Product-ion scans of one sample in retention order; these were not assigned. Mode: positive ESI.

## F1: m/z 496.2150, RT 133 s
strong (>30%): 214.145 232.154 478.229
medium (5-30%): 115.042 215.155 231.066 232.165 265.150 346.185 430.173 479.232
weak (<5%): 69.037 97.033 108.044 114.067 132.064 154.968 172.143 178.124 196.135 203.045 215.143 217.112 228.090 240.133 244.160 261.027 282.067 282.148 308.212 354.221 364.192 371.175 409.097 428.162 465.149

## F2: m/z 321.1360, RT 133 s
strong (>30%): 120.039 120.045 122.058 138.058 139.049 140.069 166.052 172.100 184.060
medium (5-30%): 70.062 84.087 85.069 93.042 96.083 100.042 112.110 123.095 128.105 129.069 137.070 139.061 147.088 151.125 165.067 165.110 168.073 177.101 177.144 179.056 202.061 221.106 239.093 248.104 257.041 261.136 304.128

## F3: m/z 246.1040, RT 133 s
strong (>30%): 83.086 112.113
medium (5-30%): 82.031 85.030 99.107 117.023 128.030 128.038 146.042 146.049 147.050 164.057
weak (<5%): 55.058 68.050 73.063 84.042 87.048 89.022 89.032 91.059 93.073 100.080 110.056 112.084 113.119 115.053 119.032 128.071 134.097 147.094 165.058 187.112 214.100 228.141 228.166 229.167

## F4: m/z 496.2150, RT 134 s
strong (>30%): 214.145 478.228
medium (5-30%): 215.149 232.154 233.156 426.221 479.234
weak (<5%): 57.038 61.032 97.026 112.112 115.039 132.067 132.075 133.043 133.053 143.119 159.098 177.109 182.071 216.097 264.109 267.066 297.093 306.072 332.006 335.121 353.150 353.182 364.183 364.199 380.271 434.199 453.233 478.261 479.215

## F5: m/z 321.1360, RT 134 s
strong (>30%): 81.033 112.113 122.061 128.110 138.054 151.122 172.096 200.101
medium (5-30%): 72.083 79.057 95.050 108.040 109.025 114.057 118.048 120.044 121.046 130.081 132.073 134.061 139.054 140.070 140.079 143.129 147.088 148.034 149.119 166.075 177.098 178.057 184.069 222.121 238.092 276.108 304.178 305.131

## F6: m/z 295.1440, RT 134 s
strong (>30%): 101.116 163.123 169.108 251.187
medium (5-30%): 81.044 84.067 84.087 91.052 95.057 98.098 108.046 110.067 112.076 112.091 112.113 112.122 120.076 125.075 126.057 135.053 146.071 148.076 151.126 163.130 164.128 165.097 168.072 179.045 193.141 213.013 214.087 222.117 250.137 275.115 278.119 278.144

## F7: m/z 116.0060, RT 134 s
strong (>30%): 89.042
medium (5-30%): 77.037 90.035 90.046 91.055
weak (<5%): 65.040 102.045

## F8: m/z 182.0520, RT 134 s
strong (>30%): 91.055
medium (5-30%): 77.038 81.048 84.046 84.050 92.050 93.069 94.067 95.055 95.066 109.079 118.034 119.053 120.076 123.047 123.078 123.122 127.058 136.073 137.072 139.062 140.110 145.099 145.116 161.122 164.116 167.086
weak (<5%): 80.050 92.064 93.053 118.071 119.062 123.084 123.091 125.035 153.057

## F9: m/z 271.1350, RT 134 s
strong (>30%): 111.055 114.089 153.065
medium (5-30%): 72.088 82.067 89.045 95.058 99.041 99.053 100.115 109.063 111.066 112.040 112.111 114.095 123.013 123.091 124.042 124.117 125.074 126.023 128.141 131.086 141.062 141.068 142.064 172.122 173.093 191.105 199.117 205.133 209.118 213.099 224.151 253.148 253.157

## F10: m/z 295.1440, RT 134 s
strong (>30%): 125.077 169.111 251.189
medium (5-30%): 70.070 100.111 112.055 112.111 112.119 123.068 124.094 128.070 136.073 136.079 137.073 140.085 148.119 149.027 153.070 155.087 163.117 163.126 165.110 167.084 169.065 176.089 196.070 206.091 214.071 217.046 219.087 220.034 220.145 224.129 234.162 241.077 278.113

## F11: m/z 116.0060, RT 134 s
strong (>30%): 89.039 90.048
medium (5-30%): 63.027 77.042 89.046 91.053

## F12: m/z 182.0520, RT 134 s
strong (>30%): 91.054 91.060
medium (5-30%): 66.035 77.040 84.046 92.058 93.029 95.055 95.067 97.079 107.036 107.051 108.068 109.034 109.064 109.073 109.082 110.068 111.106 112.111 112.119 119.048 119.056 120.080 122.090 123.014 123.044 124.073 128.063 128.106 132.087 136.076 136.099 137.108 147.055 180.096

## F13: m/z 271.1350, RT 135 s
strong (>30%): 111.055 114.093 123.053 128.144 138.067 141.073 142.122 153.064
medium (5-30%): 83.088 84.046 88.044 102.062 107.061 108.046 114.099 125.109 127.067 129.056 130.053 141.059 141.067 142.131 144.064 145.079 149.112 152.094 153.074 158.062 171.045 179.098 183.085 190.131 225.110 227.167 233.821 254.134

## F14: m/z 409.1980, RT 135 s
strong (>30%): 114.067 215.111 215.119 391.222
medium (5-30%): 87.044 106.072 112.111 116.084 118.049 125.075 128.047 128.147 147.082 160.074 169.134 198.090 212.098 215.088 216.120 226.140 227.149 245.153 245.165 246.166 257.083 262.144 290.153 310.175 329.681 350.214 350.941 362.163 392.171 392.197 393.301 398.165

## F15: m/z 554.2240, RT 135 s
strong (>30%): 214.146 232.157 536.235
medium (5-30%): 133.059 208.145 346.196 537.235
weak (<5%): 141.018 141.064 160.072 172.138 175.096 215.143 215.153 227.121 233.156 244.160 248.070 251.016 252.119 255.042 255.054 258.215 268.101 294.147 329.162 346.204 347.188 354.160 393.192 423.185 447.166 461.119 481.238 538.237 538.262

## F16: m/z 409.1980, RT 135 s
strong (>30%): 215.117
medium (5-30%): 74.060 95.062 112.113 113.070 114.067 116.086 130.057 136.078 157.080 158.081 160.073 166.085 170.098 176.114 177.099 216.118 221.105 244.153 244.165 245.152 245.165 257.091 260.152 288.146 292.171 391.202 392.197
weak (<5%): 89.066 102.057 119.050 136.069 142.061 242.134 337.166 347.179

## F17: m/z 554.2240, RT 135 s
strong (>30%): 214.144 232.157 536.238 537.237
medium (5-30%): 112.118 115.038 172.139 184.142 196.138 215.144 215.155 233.154 255.059 376.212 432.141
weak (<5%): 85.030 100.113 103.049 131.036 131.045 177.099 220.115 242.077 244.153 251.090 252.107 255.046 289.049 346.190 361.190 365.163 369.155 406.201 450.229 538.172 538.237

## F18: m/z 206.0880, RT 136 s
strong (>30%): 105.033 124.042 160.076
medium (5-30%): 77.039 78.032 83.087 95.062 105.041 105.074 107.061 107.068 112.114 117.057 117.071 120.080 124.087 125.075 130.068 132.047 132.082 133.068 133.078 134.067 134.074 134.098 145.086 145.093 146.070 146.093 149.028 160.113 161.076 179.115 188.106 188.115 189.034

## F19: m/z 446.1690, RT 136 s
strong (>30%): 120.081
medium (5-30%): 103.054 121.088 146.060
weak (<5%): 86.100 105.076 112.115 118.062 118.071 128.079 132.085 134.054 140.081 144.063 145.059 147.060 161.074 177.099 182.080 183.084 196.023 201.064 212.121 220.097 232.128 247.108 254.125 267.099 300.117 305.085 317.092 325.239 365.168 369.181 386.204 446.168

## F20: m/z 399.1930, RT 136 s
strong (>30%): 112.114 133.060
medium (5-30%): 100.074 113.076 128.019 130.049 133.070 145.070 173.064 176.121 177.115 181.079 184.072 211.087 217.073 224.126 236.111 236.131 241.093 249.058 255.173 260.119 267.174 268.116 268.131 270.121 271.100 280.167 292.134 294.174 320.170 353.223 364.168 381.141 382.207 399.189

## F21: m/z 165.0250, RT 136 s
strong (>30%): 77.039 91.055 95.048 119.050
medium (5-30%): 65.046 79.054 81.069 81.082 91.062 92.046 92.061 93.068 94.044 94.069 95.054 95.066 95.084 97.060 103.053 107.051 109.065 109.082 119.065 119.077 120.083 121.034 123.044 137.057 137.113 147.044 148.114 151.065
weak (<5%): 82.070 104.062 123.095 148.077

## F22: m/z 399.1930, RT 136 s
strong (>30%): 112.111 133.061
medium (5-30%): 81.035 88.037 89.045 105.070 112.117 113.127 115.052 120.083 126.133 128.070 138.049 142.094 154.061 161.074 174.115 175.111 175.123 177.109 184.066 184.081 189.089 195.121 214.111 232.863 241.087 267.178 268.118 280.124 280.140 284.140 294.128 300.090 381.051 382.196

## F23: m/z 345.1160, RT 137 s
strong (>30%): 118.065 120.081 136.076 165.055 214.144
medium (5-30%): 91.054 103.055 119.050 123.045 132.067 147.044 164.072 182.083
weak (<5%): 92.057 104.059 112.113 117.057 119.068 121.086 137.077 137.083 166.057 166.069 196.133 275.110 275.120

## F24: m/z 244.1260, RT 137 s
strong (>30%): 112.113
medium (5-30%): 69.033 83.084 84.048 85.027 96.045 97.030 98.096 102.056 102.066 113.115 114.057 114.091 115.052 117.051 120.080 120.085 126.057 126.073 127.037 127.050 129.034 130.031 136.086 144.060 144.068 145.054 145.063 147.047 155.080 162.068 162.079 163.106 174.056 226.143 227.145

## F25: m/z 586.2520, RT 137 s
strong (>30%): 244.154 568.260
medium (5-30%): 245.160 569.267
weak (<5%): 145.052 162.081 226.147 262.158 262.170 406.207 406.225 550.250

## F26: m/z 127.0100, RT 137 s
strong (>30%): 85.056 109.035
medium (5-30%): 70.071 72.017 77.037 82.047 82.065 102.049 104.050 106.065

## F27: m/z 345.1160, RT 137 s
strong (>30%): 91.055 118.066 120.081 136.076 165.055 214.145
medium (5-30%): 103.053 119.049 119.069 123.045 147.044 182.080
weak (<5%): 95.050 103.060 117.060 119.056 121.089 132.066 137.080 164.069 164.078 166.058 166.068 182.089 196.136 275.115

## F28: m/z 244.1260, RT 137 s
strong (>30%): 97.033 112.112 144.068 145.061 226.147
medium (5-30%): 82.032 83.082 83.088 84.041 84.049 85.035 96.047 97.024 100.116 110.023 111.029 113.116 114.089 115.041 117.055 120.082 126.054 126.068 127.039 127.051 130.027 130.065 147.046 147.078 159.082 160.070 162.079 173.079 174.060 183.093 201.161

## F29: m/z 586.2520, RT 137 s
strong (>30%): 244.154 568.260
medium (5-30%): 245.160 262.164 569.266
weak (<5%): 226.144 262.178 406.210

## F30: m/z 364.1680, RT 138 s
strong (>30%): 214.144
medium (5-30%): 132.065 215.148 232.155 346.186
weak (<5%): 73.029 112.114 196.135 347.191

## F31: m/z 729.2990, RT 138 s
strong (>30%): 182.081 345.145
medium (5-30%): 136.075 164.069 165.056 183.086 345.163 346.149
weak (<5%): 118.066 120.077 120.086 409.047 554.307 638.253 684.145 712.350 729.305

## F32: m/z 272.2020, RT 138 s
strong (>30%): 110.067 112.112 154.060 210.153
medium (5-30%): 79.056 94.063 98.096 107.085 111.061 114.097 117.148 121.062 122.102 123.061 125.036 126.054 126.060 128.141 128.148 135.081 142.076 142.085 142.126 144.062 146.101 148.093 157.079 157.094 174.141 176.143 186.074 193.148 196.112 213.111 224.153 228.168

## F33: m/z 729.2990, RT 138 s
strong (>30%): 182.082 345.147
medium (5-30%): 118.067 136.079 164.071 164.083 183.087 205.077 244.154 244.171 346.145 346.161 386.159 406.214 456.535 477.188 520.290 711.294 712.303 729.293
weak (<5%): 137.084 159.922 199.091 236.103 257.103 295.096 343.157 355.160 372.170 386.041 432.232 597.205 626.161 629.251 668.345 715.522

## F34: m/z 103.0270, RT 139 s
strong (>30%): 77.038
medium (5-30%): 58.070 77.046
weak (<5%): 62.015 63.023 74.015

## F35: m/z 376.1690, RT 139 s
strong (>30%): 244.155
medium (5-30%): 226.144 245.158
weak (<5%): 97.029 115.041 144.065 162.076 227.148 358.188

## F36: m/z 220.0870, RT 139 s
strong (>30%): 98.024 124.076
medium (5-30%): 69.071 70.030 72.046 77.040 79.056 85.063 85.071 90.055 90.060 95.048 96.081 98.033 103.057 106.068 113.060 137.086 138.058 142.088 192.149
weak (<5%): 57.072 59.053 65.040 73.028 93.064 96.050 116.087 118.073 120.080 120.087 124.113 130.067 132.087 138.068 184.099

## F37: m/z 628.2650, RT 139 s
strong (>30%): 610.272
medium (5-30%): 214.146 232.154 232.165 611.277
weak (<5%): 85.029 97.030 133.050 170.175 194.117 223.096 229.069 244.156 244.168 287.092 346.177 346.201 347.186 364.195 496.235 531.206 581.265 611.219 619.735

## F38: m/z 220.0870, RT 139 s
strong (>30%): 90.054 95.053 98.023 124.077 142.088
medium (5-30%): 67.055 70.026 70.032 72.045 72.050 85.063 85.067 90.061 91.053 95.046 96.082 103.056 113.057 113.064 116.041 120.078 132.085 138.056 138.066 203.118
weak (<5%): 73.029 93.071 119.059 120.085 130.049 143.095 147.096 159.084 160.099 202.103 202.116

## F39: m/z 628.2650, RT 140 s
strong (>30%): 214.145 610.271 611.274
medium (5-30%): 215.149 232.155 364.198
weak (<5%): 97.027 97.034 115.034 115.043 156.081 157.052 173.114 187.067 196.144 211.073 229.071 233.154 233.166 244.153 271.152 280.105 309.149 337.130 346.182 367.166 401.159 478.217 478.235 489.078 496.246 524.265 540.231 567.188 593.211 593.304

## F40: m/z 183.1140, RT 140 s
strong (>30%): 84.042 84.048 96.080 124.078
medium (5-30%): 65.040 67.052 69.064 79.055 80.048 81.054 83.083 95.046 95.051 95.063 96.049 96.090 97.974 99.056 100.932 108.076 109.044 109.080 109.084 112.109 115.044 123.055 123.089 124.110 124.117 128.046 134.099 137.107 142.068 148.116 156.093 168.070

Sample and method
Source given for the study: cover crops
Preparation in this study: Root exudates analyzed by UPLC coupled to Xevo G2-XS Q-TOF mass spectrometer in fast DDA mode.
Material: root exudate
Study: CoverCrop RootExudates LCMS/MS DDA
MassIVE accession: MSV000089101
